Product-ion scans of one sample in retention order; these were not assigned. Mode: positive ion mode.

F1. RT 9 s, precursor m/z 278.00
277.98:100 278.30:30 275.53:3

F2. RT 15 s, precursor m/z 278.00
277.95:100 278.30:18 275.53:2

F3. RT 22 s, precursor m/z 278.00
277.95:100 276.02:41 278.22:1

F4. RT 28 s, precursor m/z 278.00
276.04:100 277.96:96 278.23:9 276.22:7

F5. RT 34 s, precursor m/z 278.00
277.86:100 278.00:23 276.14:23 278.27:5

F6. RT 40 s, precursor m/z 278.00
277.92:100 276.33:3

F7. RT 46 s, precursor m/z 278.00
277.94:100 276.33:2

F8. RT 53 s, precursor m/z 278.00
277.97:100 277.14:34 277.40:3

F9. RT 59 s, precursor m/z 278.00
277.99:100 277.13:85 277.40:6

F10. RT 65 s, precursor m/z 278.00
277.94:100 276.12:5 278.22:4

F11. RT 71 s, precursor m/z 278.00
277.95:100 278.22:20 276.12:3

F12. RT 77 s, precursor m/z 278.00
277.94:100 278.23:17 275.93:3

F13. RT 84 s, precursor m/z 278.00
277.95:100 275.93:3

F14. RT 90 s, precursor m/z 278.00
277.97:100 277.09:30 276.81:12 277.43:7 278.23:3

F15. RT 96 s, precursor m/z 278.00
277.96:100 273.72:13 278.22:2

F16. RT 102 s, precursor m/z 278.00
277.97:100 273.72:8 275.62:5

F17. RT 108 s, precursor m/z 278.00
277.94:100 275.62:6

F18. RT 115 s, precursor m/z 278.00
277.90:100 278.22:14 276.43:3

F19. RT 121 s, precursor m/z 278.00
277.92:100 278.21:29 276.43:6

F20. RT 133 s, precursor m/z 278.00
277.96:100 277.05:31

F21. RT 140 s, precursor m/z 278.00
277.95:100 276.13:22

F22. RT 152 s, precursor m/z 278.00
277.93:100 278.21:24 277.10:19 277.23:13 276.68:4

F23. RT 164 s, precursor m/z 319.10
319.04:100 316.99:43

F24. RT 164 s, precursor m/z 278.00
277.96:100 275.92:51 275.45:4 278.25:2 275.61:1

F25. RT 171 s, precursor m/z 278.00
277.95:100 275.92:44 275.46:3 278.19:2 276.14:1

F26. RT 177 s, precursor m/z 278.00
277.95:100 275.93:17 278.22:6 276.08:3 275.49:1

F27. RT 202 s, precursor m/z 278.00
277.97:100 276.14:21 275.85:6

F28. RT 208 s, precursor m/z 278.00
277.96:100 276.15:18 275.85:8

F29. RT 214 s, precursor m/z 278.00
277.94:100 276.96:71 277.08:14 278.11:10

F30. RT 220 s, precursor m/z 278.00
278.02:100 275.96:13

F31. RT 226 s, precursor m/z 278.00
277.99:100 275.98:33

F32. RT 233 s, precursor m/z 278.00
277.99:100 275.98:21 278.17:12

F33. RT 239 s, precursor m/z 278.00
277.97:100 278.15:36 275.99:25 276.33:2

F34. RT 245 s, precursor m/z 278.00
277.95:100 276.08:46 278.14:7 276.36:3

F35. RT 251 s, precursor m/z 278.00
277.95:100 276.05:26

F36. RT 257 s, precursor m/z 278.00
277.95:100 275.97:14 278.12:11 276.22:8 278.25:6

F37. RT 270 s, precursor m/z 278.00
277.94:100 278.05:29 276.12:16

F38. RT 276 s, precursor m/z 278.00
277.99:100 276.91:35 278.49:9 277.10:2

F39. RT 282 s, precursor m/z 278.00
277.97:100 276.96:29 278.49:6 277.08:4 277.26:1

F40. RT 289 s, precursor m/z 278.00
277.94:100 274.96:4

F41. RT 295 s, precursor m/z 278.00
277.92:100 275.00:5 276.00:5

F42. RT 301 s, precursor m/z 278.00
277.94:100 278.34:7 276.00:6 275.08:3

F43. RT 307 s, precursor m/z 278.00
277.99:100 277.09:78 278.18:29 277.27:13 278.37:8 277.45:3

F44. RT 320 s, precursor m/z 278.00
277.94:100 278.06:26 273.84:25

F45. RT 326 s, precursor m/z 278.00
277.95:100 273.84:20 278.08:18

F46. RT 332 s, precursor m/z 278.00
277.96:100 278.40:27 276.94:17 278.10:7

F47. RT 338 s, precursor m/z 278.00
277.99:100 275.84:78

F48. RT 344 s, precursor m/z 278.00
277.91:100 275.84:38 278.39:32

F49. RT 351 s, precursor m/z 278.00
277.95:100 278.39:26 276.11:16 278.12:15

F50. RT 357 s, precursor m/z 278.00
277.99:100 276.11:13 276.38:1

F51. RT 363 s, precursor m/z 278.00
277.94:100 278.08:9 276.34:1

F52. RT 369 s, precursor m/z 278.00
277.96:100 278.24:14 276.03:6

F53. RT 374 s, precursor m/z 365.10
363.01:100 365.30:14

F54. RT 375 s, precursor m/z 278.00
277.97:100 276.05:23 278.25:17

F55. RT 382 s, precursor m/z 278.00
277.94:100 276.07:21 278.19:1

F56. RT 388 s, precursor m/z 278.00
277.95:100 276.89:21 278.47:10 277.10:9

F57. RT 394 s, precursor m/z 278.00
277.94:100 276.93:25 277.10:9 278.47:8 276.55:4

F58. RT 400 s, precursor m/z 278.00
277.96:100 276.95:43 278.09:16 277.19:15 276.55:5 277.42:4

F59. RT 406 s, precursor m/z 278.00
277.97:100 278.07:18 276.02:17

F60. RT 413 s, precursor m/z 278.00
277.92:100 276.02:14

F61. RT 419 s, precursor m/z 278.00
277.90:100 277.01:19 277.16:4 278.11:4

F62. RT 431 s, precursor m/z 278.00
277.94:100 277.16:15 276.93:10 278.04:9

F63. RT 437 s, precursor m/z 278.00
277.95:100 277.16:13 278.07:10 276.93:9

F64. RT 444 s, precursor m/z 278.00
277.98:100 277.11:44 278.10:13 276.78:4

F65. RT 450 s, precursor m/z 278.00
277.96:100 277.12:90 278.12:13

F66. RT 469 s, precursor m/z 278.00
277.99:100 277.69:39 259.09:16 276.07:16

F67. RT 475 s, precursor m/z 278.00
277.96:100 259.09:13 278.22:7

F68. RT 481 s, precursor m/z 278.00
277.97:100 277.03:73 276.62:7 277.23:4

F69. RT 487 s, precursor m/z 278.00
277.99:100 277.02:86

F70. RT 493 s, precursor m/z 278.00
278.00:100 277.00:85 277.19:22

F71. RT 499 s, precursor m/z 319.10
319.09:100

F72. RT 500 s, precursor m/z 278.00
278.00:100 276.11:15 278.32:8

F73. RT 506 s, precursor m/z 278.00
277.98:100 276.11:17 278.30:10

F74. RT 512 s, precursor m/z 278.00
277.95:100 278.15:22 276.03:8

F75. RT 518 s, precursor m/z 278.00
277.93:100 276.00:37 278.13:33

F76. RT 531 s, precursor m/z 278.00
277.98:100 275.84:8 278.36:4

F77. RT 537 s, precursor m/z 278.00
277.99:100 278.37:4 275.74:1

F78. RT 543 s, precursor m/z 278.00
277.93:100 278.16:21 276.03:17 275.74:2

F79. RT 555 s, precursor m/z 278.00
277.94:100 277.62:31 275.15:28

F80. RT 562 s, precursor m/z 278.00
277.99:100 276.27:3

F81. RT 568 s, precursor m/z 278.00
278.00:100 276.09:5 276.29:1 278.32:1

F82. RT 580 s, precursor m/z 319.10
319.07:100 317.06:24 319.44:3

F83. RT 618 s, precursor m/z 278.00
277.95:100 276.02:45

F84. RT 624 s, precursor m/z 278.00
277.94:100 276.01:8

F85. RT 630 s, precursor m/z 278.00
277.93:100 276.99:40 278.09:17 277.16:5

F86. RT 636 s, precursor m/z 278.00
277.95:100 276.99:68 276.58:5

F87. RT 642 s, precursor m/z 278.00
278.01:100 277.18:24 276.58:4

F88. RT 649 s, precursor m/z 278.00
278.02:100 276.16:7 275.93:3

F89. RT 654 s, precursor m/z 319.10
319.08:100 317.98:23 319.29:6 318.33:2

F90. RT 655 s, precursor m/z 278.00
277.91:100 276.09:68 277.62:33 278.11:10

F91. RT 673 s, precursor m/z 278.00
277.92:100 276.07:61

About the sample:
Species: Heteropterys umbellata
Instrument: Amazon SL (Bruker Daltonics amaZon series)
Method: LC-MS/MS MRM positive mode, ion trap
Material: leaves
Extract: 80% ethanol
Data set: Quantification and validation (MRM) of analysis - compounds isolated from Heteropterys umbellata (Malpighiaceae)
